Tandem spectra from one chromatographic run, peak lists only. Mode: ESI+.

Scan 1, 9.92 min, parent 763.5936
469.2746 100
317.2046 91
226.9509 88
494.5810 77
761.4672 76
470.2818 61
536.2933 58
294.9311 52
523.5919 52
692.8561 50
127.0367 49
243.0176 49
318.2095 49
338.3503 49
410.4734 49
242.9258 48
186.2015 47
220.9351 47
289.9115 47
345.2452 47
468.3325 46
485.2578 46
357.1498 45
555.2971 45
559.3331 44
194.0520 42
444.1598 42
193.0438 41

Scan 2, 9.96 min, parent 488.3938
351.1976 100
449.3693 97
486.3427 92
373.1659 86
375.9236 76
279.2355 72
360.2055 72
268.1506 70
89.1199 69
467.2555 69
395.7847 68
449.8096 68
352.0895 65
467.4362 65
150.9337 63
324.2307 62
347.2109 62
486.3973 59
283.1969 58
421.2229 58
302.9165 56
242.9644 55
273.0612 55
364.9727 55
369.2051 55
399.6822 55
424.3533 55
476.0117 55

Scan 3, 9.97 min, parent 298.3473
184.8852 100
257.2432 45
258.2723 34
161.0209 34
284.0884 34
118.9594 33
159.9692 33
203.0130 33
296.2855 33

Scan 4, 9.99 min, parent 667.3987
566.2890 100
549.2859 73
521.2917 39
567.2956 35
503.2424 32
667.3921 32
465.2300 31
649.3030 29
407.2275 28
422.2427 27
565.2750 27
466.2412 24
650.2904 24
492.2122 24
575.2643 23
504.2482 23
593.2876 22
665.4167 21
522.3064 19
550.2776 19
576.2715 19
537.2429 18
421.2338 18
551.2744 18
158.9621 17
534.2560 17
452.2148 17
263.1785 16

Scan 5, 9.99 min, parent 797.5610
761.4786 100
762.4889 48
533.2765 27
226.9483 22
693.4272 20
534.2779 18
502.4835 16
469.2754 14
795.5148 14
592.8146 13
470.2794 12
373.3242 12
388.8675 11
752.7194 11
405.2044 10
763.4775 10
307.1994 10
729.9135 10
257.1534 10
467.2907 10
384.0905 10
661.7955 10
421.2359 9
464.3957 9
761.2118 9
252.8745 9
253.8736 9
455.1698 9

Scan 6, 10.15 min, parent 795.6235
226.9460 100
793.5128 57
243.0824 46
791.5273 36
792.5395 36
260.1103 31
599.3574 29
331.9812 29
497.3124 26
231.2137 25
661.8425 25
306.9060 24
709.3325 24
726.8188 24
416.4131 24
523.1814 24
435.8851 23
595.3766 23
556.3145 22
592.8096 22
631.5198 22
447.2725 22
567.3162 22
568.3010 22
663.7535 22
158.9669 21
216.9220 21
312.9989 21

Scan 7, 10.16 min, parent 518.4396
473.3146 100
361.1937 68
305.1276 66
362.1941 50
226.9499 25
515.3351 22
418.2545 20
417.2482 20
474.3239 20
249.0712 19
516.3633 17
461.1713 17
270.3146 16
216.0995 14
119.9513 14
233.1150 14
346.7773 14
464.7253 14
277.9136 13
475.3111 13
188.0197 13
399.0938 12
287.1425 11
157.0182 11
231.0715 11
307.1431 11
491.7405 11
516.2852 11

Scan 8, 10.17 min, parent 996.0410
522.5968 100
523.5974 29
524.6078 20
430.9136 10
495.3005 9
950.5604 8
312.9179 8
565.1268 8
398.3943 8
526.0349 8
598.5001 8
616.3138 7
856.5295 7
861.4816 7
993.5129 7
624.8311 7
814.1870 7
320.8640 7
330.9305 7
418.2426 7
510.3829 7
795.6172 7
294.9423 7
522.3351 7
789.5047 7
311.9154 7
404.9235 7
826.3445 7

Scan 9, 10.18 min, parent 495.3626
226.9499 100
242.2834 74
158.9602 57
362.9266 45
271.3114 35
492.5439 33
425.1371 31
493.5498 31
332.6525 28
383.7314 28
493.0921 25
250.0448 24
113.0505 23
165.0435 23
288.2870 22
294.9427 22
456.2017 22
464.2066 22
475.4435 22
112.9701 22
408.2624 22
173.0068 21
291.9853 21
394.4480 21
491.9526 21
267.0537 21
282.9092 21
491.9041 21

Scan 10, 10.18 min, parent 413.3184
410.4714 100
301.1389 97
411.4716 84
179.0584 49
285.1161 49
244.0578 45
289.2880 40
344.2620 40
163.8313 39
217.1100 39
392.9001 38
177.0720 37
171.0003 35
189.0855 34
284.1591 33
347.1222 33
209.0374 32
393.3618 32
411.0820 32

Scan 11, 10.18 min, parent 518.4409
473.3168 100
361.1878 68
305.1266 63
474.3201 44
516.3622 27
270.3152 26
226.9447 21
417.2570 16
458.2060 16
475.0227 15
515.5396 15
185.8891 14
507.7654 14
227.9601 13
234.2742 13
107.9611 13
184.8893 12
452.7990 12
474.4026 12
249.9157 12
185.1329 12
317.9051 12
485.7879 12
457.3331 11
362.1909 11
337.1540 11
451.3693 11
473.7527 11

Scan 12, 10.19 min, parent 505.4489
262.1139 100
214.1235 87
320.8677 87
252.8798 86
503.2905 84
256.2621 80
359.2282 78
219.1911 77
184.8867 75
299.9625 75
364.2852 72
377.2911 68
437.2365 68
502.3358 68
181.0827 67
371.3730 65
442.1568 64
502.2912 61
185.8837 59
287.1426 59
502.4995 59
284.2863 58
389.8524 58
487.3770 57
358.1352 55
298.3031 52

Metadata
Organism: Cyanobacteria
Instrument: maXis
Preparation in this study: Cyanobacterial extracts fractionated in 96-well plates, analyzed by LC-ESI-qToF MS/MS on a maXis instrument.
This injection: method: LC-ESI-qToF MS/MS, maXis
Study: Cyanobacteria
